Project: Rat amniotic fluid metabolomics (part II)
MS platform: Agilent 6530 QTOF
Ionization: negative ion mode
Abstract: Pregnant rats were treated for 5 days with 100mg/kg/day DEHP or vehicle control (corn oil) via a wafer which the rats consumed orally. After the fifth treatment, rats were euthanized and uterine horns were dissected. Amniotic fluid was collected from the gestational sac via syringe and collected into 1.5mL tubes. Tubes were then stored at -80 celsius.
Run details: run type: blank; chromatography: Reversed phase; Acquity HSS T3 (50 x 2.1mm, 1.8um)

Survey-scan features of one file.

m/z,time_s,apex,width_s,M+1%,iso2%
248.961,409,2.0e3,29,-,-
172.097,409,1.7e3,7,-,-
175.055,411,1.7e3,11,-,-
174.056,411,6.4e3,12,-,-
207.012,414,6.5e3,7,18,8
134.865,415,2.2e3,221,-,-
242.943,416,5.5e3,183,-,-
266.994,419,1.8e3,7,-,-
256.960,419,1.6e3,4,-,-
138.019,420,2.1e3,6,-,-
243.135,422,2.6e3,5,15,-
233.039,425,5.2e3,6,10,-
211.061,425,3.4e3,5,15,-
207.014,426,2.4e3,19,-,-
232.995,426,7.6e3,7,10,10
172.097,430,2.9e3,5,13,-
957.969,431,2.1e3,90,23,-
955.972,431,5.2e3,89,-,-
201.007,432,1.7e3,19,-,-
217.018,432,9.1e3,7,14,-
119.036,434,5.7e3,168,-,-
248.963,434,1.5e3,7,-,-
232.916,436,1.7e3,100,-,-
310.931,438,2.0e3,159,-,-
248.960,438,1.9e3,17,-,-
242.993,440,4.0e3,27,-,-
363.137,442,1.7e3,5,31,-
280.993,444,2.8e3,5,13,78
262.025,444,2.4e3,6,-,-
749.361,444,1.6e3,4,73,-
272.054,445,4.7e3,6,-,-
195.066,445,2.9e3,5,-,-
413.122,445,6.3e3,5,23,-
403.092,445,2.1e3,5,26,34
435.103,445,1.7e3,4,28,-
429.087,446,1.9e3,5,28,-
219.024,446,1.7e3,7,-,-
151.040,447,6.7e3,7,10,-
164.036,447,2.1e3,7,-,-
165.033,448,6.2e3,7,-,-
233.012,448,2.4e3,6,-,-
229.017,452,5.7e3,8,16,12
275.104,452,1.6e3,5,-,-
166.924,453,1.7e3,153,-,-
102.957,454,2.8e3,95,-,-
248.963,456,1.6e3,7,-,-
248.970,458,1.5e3,3,-,-
181.018,459,2.0e3,6,-,-
144.045,460,4.4e3,6,-,-
178.976,460,1.7e3,53,-,-
242.990,462,2.1e3,8,-,-
374.221,463,4.9e3,9,30,39
206.082,463,2.6e3,6,-,-
209.048,464,2.2e3,6,-,-
583.273,464,5.5e3,5,29,-
186.113,465,2.2e3,5,-,-
211.059,465,1.6e3,4,-,-
232.917,466,1.7e3,13,-,-
666.356,467,1.9e3,4,52,22
248.963,468,1.7e3,6,-,-
165.065,469,1.5e3,4,-,-
201.026,471,1.6e3,5,-,-
383.192,472,2.0e3,4,-,-
201.023,472,1.7e3,6,-,-
248.964,476,1.8e3,16,-,-
277.156,477,8.8e3,5,15,-
345.151,478,3.2e3,6,29,-
245.093,478,2.9e3,6,13,16
167.035,479,2.0e3,8,-,-
283.028,481,3.0e3,12,-,-
232.915,484,1.8e3,34,-,-
248.960,486,1.5e3,6,-,-
255.135,487,2.2e3,6,-,-
140.986,487,3.8e3,187,-,-
194.983,489,7.2e3,14,-,-
249.037,491,2.1e3,19,-,-
93.035,491,1.6e3,11,-,-
266.982,491,2.7e3,10,-,-
245.048,491,2.0e3,7,-,-
273.000,492,2.0e3,11,-,-
201.112,494,2.2e3,4,-,-
202.108,494,2.5e3,10,-,-
196.981,495,2.4e3,14,-,-
443.128,496,2.3e3,4,30,-
173.081,497,8.3e3,5,11,8
341.073,497,3.1e3,5,15,39
195.062,497,1.7e3,5,-,-
426.190,498,1.8e3,4,24,-
157.011,501,2.5e3,9,-,-
229.017,501,2.2e3,13,-,-
256.955,501,1.6e3,19,-,-
350.151,501,1.7e3,4,21,-
576.753,502,4.6e3,4,59,-
558.766,502,4.5e3,4,52,-
171.066,502,1.9e3,7,-,-
584.737,502,1.9e3,4,60,-
178.975,502,1.6e3,14,-,-
230.955,502,1.5e3,10,-,-
242.044,505,2.1e3,6,-,-
310.031,505,1.9e3,5,-,-
201.023,506,1.1e4,13,11,-
174.056,506,6.1e3,5,-,-
245.029,506,2.3e3,3,-,-
130.068,506,2.1e3,6,-,-
248.962,507,1.5e3,18,-,-
175.054,507,2.2e3,7,-,-
611.068,508,1.6e3,3,-,-
471.079,509,3.0e3,3,25,-
465.066,509,2.4e3,10,29,30
482.113,509,2.3e3,3,-,-
405.092,509,5.0e3,9,20,-
844.220,509,1.8e3,8,46,14
782.244,510,3.4e3,9,-,-
435.166,510,2.7e3,8,22,-
283.134,510,2.2e3,6,-,-
391.140,511,4.9e3,6,26,-
894.313,511,3.4e3,5,109,-
445.062,511,2.3e3,6,38,-
816.143,512,6.5e3,5,52,69
239.144,512,5.0e3,6,-,-
507.975,512,3.2e3,4,27,32
505.977,512,2.8e3,5,27,-
755.245,512,1.7e3,5,-,-
831.228,512,2.4e3,5,63,-
443.109,512,2.1e3,7,26,-
710.251,512,1.6e3,6,90,-
143.086,512,1.6e3,6,-,-
471.008,512,1.5e3,6,26,-
775.229,513,9.8e3,7,46,17
781.242,514,8.5e3,9,-,-
843.217,514,4.5e3,5,-,-
441.122,514,2.2e3,8,37,-
771.217,514,2.7e3,5,45,-
849.232,515,1.6e3,4,-,-
481.110,515,9.1e3,6,24,-
543.080,515,5.2e3,6,25,-
611.067,515,1.5e3,5,32,-
471.080,516,3.8e3,5,21,40
549.097,516,1.6e3,5,-,-
204.067,517,4.0e3,5,-,-
294.055,517,1.1e4,4,19,11
630.320,517,1.5e3,4,57,-
335.090,518,3.7e3,4,20,35
452.058,518,3.0e3,5,-,-
143.071,519,1.7e3,9,-,-
137.024,520,3.4e3,18,13,-
304.915,520,1.7e3,10,-,-
427.219,520,1.7e3,5,-,-
185.081,521,1.5e3,5,-,-
217.108,522,2.0e3,5,-,-
236.092,524,4.8e3,6,-,-
449.216,525,2.4e3,5,22,46
247.047,528,3.2e3,34,-,-
244.040,529,1.7e3,25,-,-
313.036,530,4.1e3,33,16,14
245.188,531,1.5e3,27,-,-
223.007,532,2.4e3,34,-,-
477.108,536,6.2e3,5,29,9
483.125,536,5.3e3,5,28,-
429.159,536,2.8e3,13,32,14
405.109,536,7.5e3,5,23,39
717.289,536,5.5e3,3,46,10
545.096,536,2.9e3,5,28,-
473.097,536,2.9e3,5,29,40
785.277,536,2.0e3,3,-,-
467.081,536,1.5e3,5,31,38
381.076,537,2.2e3,7,26,-
232.916,540,1.7e3,13,-,-
907.447,542,1.8e3,7,60,-
240.978,543,1.1e4,29,-,-
371.107,546,5.4e3,4,24,8
310.930,547,1.9e3,96,-,-
439.161,548,2.7e3,5,30,-
763.362,552,1.7e3,4,-,-
741.379,552,8.3e3,4,35,12
777.826,554,6.7e3,4,75,-
768.337,554,3.6e3,5,-,-
788.817,554,2.0e3,4,79,-
785.809,555,1.9e3,4,81,-
381.076,555,1.5e3,9,-,-
495.223,556,2.0e3,6,32,-
231.078,560,1.5e3,5,-,-
710.392,561,3.9e3,4,82,-
197.081,561,7.7e3,5,15,-
232.918,562,1.7e3,5,-,-
471.244,563,1.8e3,4,-,-
295.028,564,7.1e3,12,17,-
959.495,565,4.3e3,5,51,21
345.135,566,1.8e3,6,-,-
130.068,568,2.8e3,6,16,-
493.242,569,3.9e3,5,24,51
174.055,569,2.0e3,5,-,-
248.959,570,1.7e3,4,-,-
731.316,572,6.3e3,4,65,-
243.033,575,6.8e3,24,-,-
381.077,575,4.3e3,12,18,-
189.113,576,1.5e3,5,-,-
155.071,577,2.8e3,11,-,-
248.961,577,1.9e3,83,-,-
918.449,578,1.6e3,5,55,27
871.863,581,3.8e3,5,107,-
379.161,582,3.4e3,5,21,-
178.975,582,1.9e3,56,-,-
130.961,587,1.5e3,46,-,-
214.026,590,2.5e3,28,-,-
215.027,594,1.7e3,30,-,-
277.069,597,3.3e3,5,13,-
211.097,597,1.9e3,6,-,-
323.074,597,8.7e3,5,15,-
313.046,597,3.5e3,7,16,33
339.041,597,3.2e3,5,-,-
345.058,597,2.2e3,4,23,-
487.305,600,6.9e3,6,28,34
189.112,601,2.6e3,5,-,-
232.916,601,1.8e3,67,-,-
157.012,603,1.9e3,26,-,-
615.307,604,1.1e4,5,71,-
652.282,604,1.9e3,5,58,-
638.309,604,1.9e3,5,78,-
651.280,604,1.8e3,4,63,-
633.295,605,7.8e3,5,68,-
641.279,605,3.6e3,5,56,-
230.956,605,1.8e3,8,-,-
256.955,605,1.9e3,7,-,-
178.975,605,1.8e3,45,-,-
537.269,607,5.1e3,4,22,41
145.087,607,3.4e3,6,-,-
181.086,610,1.5e3,5,-,-
248.961,613,2.0e3,141,-,-
902.453,614,6.8e3,7,59,20
938.430,614,1.6e3,7,47,-
207.929,615,1.5e3,11,-,-
310.928,616,1.9e3,4,-,-
962.435,618,7.6e3,5,60,19
248.959,620,1.9e3,3,-,-
232.916,623,1.8e3,56,-,-
231.032,623,1.5e3,25,-,-
130.960,623,1.5e3,27,-,-
261.134,625,3.8e3,5,-,-
269.150,626,5.7e3,6,21,-
188.071,626,2.9e3,5,-,-
256.059,626,2.4e3,6,-,-
318.030,626,1.6e3,5,-,-
425.145,626,2.3e3,5,-,-
519.152,630,2.0e3,4,27,-
179.040,630,1.5e3,6,-,-
338.091,632,2.3e3,5,-,-
473.145,634,1.7e3,6,27,-
205.051,639,1.9e3,4,-,-
317.114,641,4.5e3,5,20,-
581.294,642,3.8e3,5,27,38
774.822,643,4.8e3,5,90,-
159.102,645,1.6e3,8,-,-
209.079,647,5.6e3,5,10,-
440.041,647,2.9e3,10,32,24
397.151,647,2.9e3,9,-,-
781.357,647,1.8e3,4,76,-
175.020,648,2.8e3,12,-,-
178.975,648,1.7e3,28,-,-
904.392,650,4.2e3,4,47,25
397.149,650,1.9e3,7,-,-
411.130,651,3.1e3,24,41,-
259.027,654,3.3e3,21,14,-
355.112,656,4.0e3,3,-,-
552.246,657,2.2e3,4,39,-
485.166,661,7.1e3,5,27,-
389.091,662,1.6e3,19,-,-
140.986,663,4.1e3,623,-,-
203.129,664,2.5e3,5,-,-
130.956,664,1.5e3,8,-,-
599.251,664,1.8e3,6,32,-
183.066,665,2.8e3,5,-,-
317.114,666,6.1e3,5,23,-
171.102,667,5.3e3,7,12,-
194.046,667,2.9e3,6,17,-
198.112,669,2.1e3,5,-,-
190.928,672,1.6e3,117,-,-
625.321,673,2.4e3,5,38,-
130.959,674,1.5e3,7,-,-
317.114,681,2.0e3,5,-,-
232.916,682,1.8e3,42,-,-
383.153,684,3.9e3,14,-,-
484.126,684,2.1e3,6,-,-
265.070,689,2.2e3,6,-,-
197.081,690,2.6e3,5,-,-
413.144,691,1.7e3,6,28,-
600.390,693,4.0e3,5,31,39
130.956,693,1.7e3,24,-,-
331.130,695,4.3e3,6,21,-
213.081,696,1.7e3,5,-,-
453.157,696,1.7e3,25,29,-
199.097,698,1.8e3,10,-,-
803.397,699,2.1e3,4,46,-
803.391,700,2.1e3,5,47,-
207.931,701,1.7e3,145,-,-
227.088,705,5.2e3,5,12,-
345.155,705,4.8e3,5,-,-
217.061,705,1.7e3,5,-,-
405.177,707,6.1e3,5,17,-
382.067,708,2.6e3,5,21,-
243.123,708,1.9e3,6,-,-
178.973,709,1.6e3,6,-,-
209.081,711,2.4e3,4,-,-
245.139,711,1.5e3,4,-,-
230.956,712,1.5e3,14,-,-
526.265,713,9.5e3,5,65,-
255.113,713,4.0e3,3,-,-
527.267,713,2.1e3,5,-,-
221.947,713,1.6e3,7,-,-
130.953,714,1.8e3,14,-,-
227.038,715,4.1e3,32,15,11
359.125,715,1.8e3,5,-,-
235.924,715,1.6e3,32,-,-
439.160,716,3.4e3,5,32,-
367.107,716,1.8e3,40,-,-
347.152,717,3.8e3,5,27,-
962.465,720,2.1e3,5,110,-
331.130,722,4.1e3,6,25,-
657.276,722,1.7e3,5,29,-
707.763,725,2.5e3,6,82,-
225.074,726,2.1e3,12,-,-
617.739,726,1.7e3,6,53,-
255.114,729,5.6e3,9,22,-
199.097,730,2.9e3,5,14,-
509.237,731,1.6e3,6,34,-
398.062,731,2.0e3,5,-,-
399.115,731,1.9e3,5,-,-
331.130,732,9.4e3,6,18,-
413.164,732,1.9e3,18,33,-
387.184,732,1.5e3,15,-,-
299.103,732,1.9e3,6,22,-
421.060,735,3.7e3,22,-,-
357.112,736,2.0e3,5,29,-
356.117,736,1.7e3,17,-,-
223.061,737,2.4e3,5,-,-
171.102,737,2.2e3,5,-,-
517.205,738,1.9e3,6,38,-
583.256,738,7.4e3,7,39,11
214.144,738,2.1e3,5,-,-
190.928,740,1.9e3,52,-,-
349.201,740,1.8e3,5,21,-
178.975,741,1.9e3,86,-,-
428.090,742,2.3e3,5,24,-
360.103,743,8.6e3,5,20,8
418.062,743,1.8e3,4,26,32
223.063,744,1.7e3,7,-,-
248.962,746,2.0e3,40,-,-
239.092,752,3.4e3,5,13,-
352.086,752,6.0e3,34,-,-
221.948,755,2.7e3,20,-,-
245.082,755,1.9e3,8,-,-
232.916,758,1.8e3,90,-,-
230.057,763,4.2e3,27,-,-
962.447,765,4.7e3,5,49,17
265.851,765,1.5e3,63,-,-
219.846,766,1.5e3,54,-,-
230.955,767,1.8e3,21,-,-
173.118,770,3.7e3,6,15,-
283.119,770,2.1e3,4,-,-
397.178,773,4.2e3,5,28,46
407.206,773,3.5e3,4,23,-
384.157,774,7.1e3,16,-,-
727.844,775,3.6e3,5,84,-
385.157,775,3.0e3,16,22,-
269.103,775,2.2e3,10,20,24
441.115,776,1.7e3,15,-,-
451.141,777,4.1e3,14,28,-
183.102,777,1.7e3,6,-,-
144.924,778,1.5e3,41,-,-
453.174,779,1.7e3,6,26,-
201.113,781,6.9e3,5,12,-
331.152,781,1.8e3,5,-,-
209.093,781,1.5e3,16,-,-
445.205,782,2.3e3,7,-,-
283.119,783,5.6e3,5,-,-
352.084,783,1.8e3,8,-,-
319.051,783,3.1e3,6,-,-
313.112,784,2.7e3,5,-,-
471.201,784,2.4e3,4,33,-
357.095,784,1.7e3,7,-,-
387.037,784,1.6e3,6,-,-
508.279,784,7.2e3,5,30,8
325.067,784,2.1e3,5,23,-
493.185,784,1.6e3,3,-,-
177.128,785,9.2e3,5,15,-
289.106,785,5.1e3,5,16,-
351.077,785,2.1e3,4,-,-
130.951,786,2.4e3,79,-,-
589.303,786,1.8e3,5,47,-
227.090,786,1.7e3,6,-,-
200.129,788,5.9e3,5,-,-
530.163,789,3.1e3,5,29,-
409.224,789,1.6e3,5,-,-
190.933,789,1.5e3,5,-,-
399.193,791,1.7e3,5,-,-
213.112,791,6.4e3,5,12,-
591.318,792,1.5e3,6,46,-
144.961,796,1.6e3,7,-,-
205.840,796,1.5e3,18,-,-
188.951,796,5.9e3,6,13,80
